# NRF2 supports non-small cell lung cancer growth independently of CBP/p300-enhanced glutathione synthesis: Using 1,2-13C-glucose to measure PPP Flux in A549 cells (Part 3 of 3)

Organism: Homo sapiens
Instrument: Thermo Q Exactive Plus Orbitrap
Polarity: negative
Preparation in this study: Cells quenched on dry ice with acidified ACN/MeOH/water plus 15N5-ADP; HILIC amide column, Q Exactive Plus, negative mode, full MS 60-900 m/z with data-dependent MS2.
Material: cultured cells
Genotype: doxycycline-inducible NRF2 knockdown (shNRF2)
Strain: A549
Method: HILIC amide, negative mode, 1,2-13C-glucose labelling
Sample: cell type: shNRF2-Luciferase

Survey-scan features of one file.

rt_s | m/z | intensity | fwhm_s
122 | 116.933 | 2.2e6 | 2
122 | 137.035 | 2.1e6 | 6
122 | 93.045 | 4.2e5 | 7
122 | 249.099 | 3.3e5 | 5
123 | 147.976 | 3.4e5 | 2
123 | 114.935 | 4.8e6 | 5
123 | 354.044 | 3.4e5 | 2
123 | 92.927 | 1.2e6 | 1
123 | 117.055 | 8.9e5 | 3
123 | 94.924 | 1.9e6 | 1
123 | 415.198 | 3.1e5 | 2
124 | 176.960 | 4.0e5 | 5
124 | 174.963 | 1.0e6 | 4
124 | 134.896 | 4.4e5 | 3
124 | 242.140 | 3.5e5 | 3
124 | 87.008 | 2.0e6 | 4
124 | 95.951 | 9.2e5 | 22
124 | 212.950 | 4.6e5 | 3
125 | 144.044 | 4.9e6 | 13
125 | 61.017 | 4.6e6 | 1
125 | 135.970 | 1.0e6 | 43
125 | 564.342 | 7.4e5 | 3
125 | 339.229 | 6.7e5 | 5
125 | 152.883 | 4.2e5 | 8
125 | 268.801 | 3.6e5 | 5
125 | 115.002 | 3.6e5 | 10
125 | 528.366 | 3.6e6 | 4
125 | 152.938 | 2.1e6 | 6
125 | 294.032 | 1.7e6 | 4
125 | 112.954 | 6.0e5 | 5
125 | 195.905 | 4.9e5 | 2
125 | 150.886 | 4.8e5 | 5
125 | 204.942 | 4.3e5 | 3
125 | 427.256 | 4.0e5 | 3
125 | 224.067 | 1.3e6 | 4
125 | 79.956 | 6.9e5 | 3
125 | 252.941 | 4.4e5 | 5
125 | 169.833 | 1.8e6 | 26
125 | 154.936 | 7.6e5 | 5
126 | 125.899 | 1.5e6 | 7
126 | 95.979 | 3.2e5 | 5
127 | 135.894 | 2.3e6 | 8
127 | 134.046 | 1.6e6 | 18
127 | 171.831 | 8.9e5 | 25
127 | 187.110 | 3.6e5 | 3
127 | 286.070 | 2.9e5 | 4
127 | 167.836 | 1.6e6 | 28
127 | 79.956 | 6.4e5 | 12
127 | 128.009 | 4.8e5 | 3
127 | 248.846 | 3.8e5 | 8
127 | 123.901 | 4.0e6 | 15
127 | 127.896 | 7.0e5 | 9
127 | 110.898 | 4.8e5 | 5
127 | 95.983 | 2.9e5 | 3
128 | 132.899 | 1.1e6 | 23
128 | 168.102 | 3.8e5 | 4
128 | 155.865 | 3.7e5 | 25
129 | 125.096 | 3.8e6 | 3
129 | 61.017 | 3.5e6 | 1
129 | 187.110 | 1.1e6 | 3
129 | 286.039 | 5.6e5 | 4
129 | 142.123 | 6.9e5 | 3
129 | 61.017 | 3.5e6 | 2
129 | 348.870 | 2.3e6 | 35
130 | 114.935 | 9.1e5 | 5
130 | 249.100 | 3.5e5 | 6
130 | 178.050 | 7.1e5 | 8
130 | 153.868 | 5.4e5 | 31
130 | 137.891 | 6.9e5 | 21
130 | 178.839 | 4.7e5 | 27
131 | 125.899 | 1.2e6 | 5
131 | 249.970 | 6.1e5 | 99
131 | 346.872 | 2.9e6 | 35
131 | 65.013 | 1.8e6 | 23
131 | 61.017 | 3.4e6 | 3
131 | 135.894 | 2.2e6 | 1
131 | 158.938 | 1.9e6 | 50
131 | 350.867 | 4.4e5 | 30
132 | 258.135 | 5.9e5 | 3
133 | 134.046 | 1.4e6 | 13
134 | 248.984 | 7.5e5 | 35
134 | 249.103 | 3.5e5 | 3
135 | 384.251 | 8.0e5 | 3
135 | 248.986 | 6.4e5 | 103
135 | 216.124 | 4.4e5 | 3
135 | 135.894 | 2.1e6 | 2
135 | 125.899 | 9.1e5 | 4
135 | 122.975 | 1.1e6 | 3
135 | 115.039 | 3.5e5 | 6
136 | 134.896 | 5.3e5 | 9
136 | 164.983 | 3.9e5 | 8
137 | 168.024 | 9.1e5 | 59
137 | 188.092 | 3.6e5 | 27
137 | 166.017 | 1.9e6 | 59
137 | 249.097 | 3.6e5 | 4
137 | 134.864 | 3.9e6 | 63
137 | 250.072 | 1.4e6 | 8
137 | 247.031 | 7.6e5 | 10
137 | 176.960 | 4.5e5 | 18
137 | 280.042 | 4.3e5 | 7
137 | 281.036 | 3.7e5 | 6
137 | 245.034 | 2.1e6 | 9
137 | 135.894 | 2.0e6 | 7
137 | 273.128 | 1.8e6 | 10
137 | 279.039 | 9.8e5 | 7
137 | 176.843 | 9.6e5 | 28
137 | 242.961 | 7.8e5 | 14
137 | 266.998 | 5.1e5 | 11
137 | 356.915 | 4.9e5 | 22
137 | 213.017 | 4.7e5 | 8
137 | 280.935 | 3.5e5 | 12
137 | 413.241 | 3.1e5 | 3
138 | 355.919 | 3.1e5 | 5
138 | 278.938 | 7.8e5 | 16
138 | 277.942 | 4.4e5 | 13
138 | 241.965 | 3.8e5 | 10
139 | 122.975 | 1.2e6 | 4
139 | 174.963 | 1.2e6 | 20
139 | 180.840 | 6.0e5 | 24
139 | 258.135 | 5.2e5 | 3
139 | 173.967 | 4.1e5 | 13
139 | 278.975 | 7.9e5 | 21
139 | 253.942 | 6.1e5 | 25
139 | 248.846 | 4.0e5 | 19
140 | 249.976 | 1.8e6 | 102
140 | 330.149 | 4.7e5 | 11
140 | 515.353 | 3.3e5 | 6
140 | 150.024 | 5.4e5 | 6
140 | 168.066 | 4.6e5 | 9
140 | 302.066 | 3.5e5 | 7
140 | 138.859 | 3.4e5 | 49
140 | 333.063 | 3.0e5 | 12
140 | 379.201 | 3.6e6 | 3
140 | 325.213 | 9.7e5 | 3
140 | 148.027 | 1.4e6 | 6
140 | 96.968 | 1.2e6 | 11
140 | 137.986 | 1.1e6 | 14
141 | 112.050 | 2.6e6 | 7
141 | 165.018 | 5.1e5 | 31
141 | 123.901 | 2.3e6 | 5
141 | 141.016 | 9.8e5 | 9
141 | 125.899 | 8.6e5 | 3
141 | 207.029 | 6.4e5 | 4
141 | 90.018 | 2.3e6 | 1
141 | 276.978 | 1.9e6 | 23
141 | 136.862 | 1.6e6 | 64
141 | 303.013 | 1.3e6 | 29
141 | 514.350 | 1.1e6 | 6
141 | 178.843 | 7.3e5 | 29
141 | 275.036 | 5.9e5 | 26
141 | 277.978 | 4.4e5 | 18
141 | 398.104 | 4.0e5 | 38
141 | 158.020 | 1.5e6 | 5
141 | 82.953 | 9.4e5 | 39
141 | 305.010 | 4.9e5 | 18
142 | 115.014 | 7.6e5 | 5
142 | 125.899 | 7.3e5 | 3
142 | 187.060 | 3.3e5 | 13
142 | 301.052 | 3.6e5 | 27
143 | 90.018 | 2.0e6 | 3
143 | 300.968 | 5.4e5 | 22
143 | 61.017 | 3.0e6 | 1
143 | 251.945 | 7.8e5 | 25
143 | 313.909 | 3.6e5 | 34
143 | 330.919 | 2.7e6 | 36
143 | 135.894 | 1.9e6 | 2
143 | 329.923 | 7.8e5 | 34
143 | 275.982 | 5.5e5 | 23
143 | 222.990 | 5.2e5 | 22
143 | 236.928 | 3.4e5 | 38
144 | 122.975 | 9.6e5 | 11
144 | 281.055 | 6.5e5 | 6
144 | 380.906 | 4.9e5 | 22
144 | 254.938 | 1.2e6 | 26
144 | 302.928 | 5.6e5 | 20
144 | 61.017 | 2.9e6 | 1
144 | 355.838 | 4.7e5 | 42
144 | 249.097 | 3.1e5 | 3
145 | 134.046 | 1.0e6 | 9
145 | 234.931 | 8.7e5 | 44
145 | 125.899 | 6.7e5 | 1
145 | 191.057 | 3.7e5 | 23
145 | 96.968 | 8.7e5 | 6
145 | 190.054 | 3.4e6 | 31
145 | 192.060 | 6.4e5 | 30
145 | 162.041 | 4.6e5 | 7
146 | 90.018 | 1.7e6 | 6
146 | 125.899 | 5.8e5 | 2
147 | 314.905 | 5.9e5 | 24
147 | 61.017 | 2.5e6 | 1
147 | 331.919 | 7.2e5 | 23
148 | 61.017 | 2.7e6 | 7
148 | 135.894 | 1.8e6 | 2
148 | 247.050 | 7.6e5 | 10
148 | 176.038 | 6.6e5 | 20
149 | 276.932 | 1.1e6 | 46
149 | 134.896 | 5.0e5 | 12
149 | 200.950 | 5.1e5 | 24
149 | 249.100 | 3.8e5 | 8
149 | 252.941 | 2.9e6 | 26
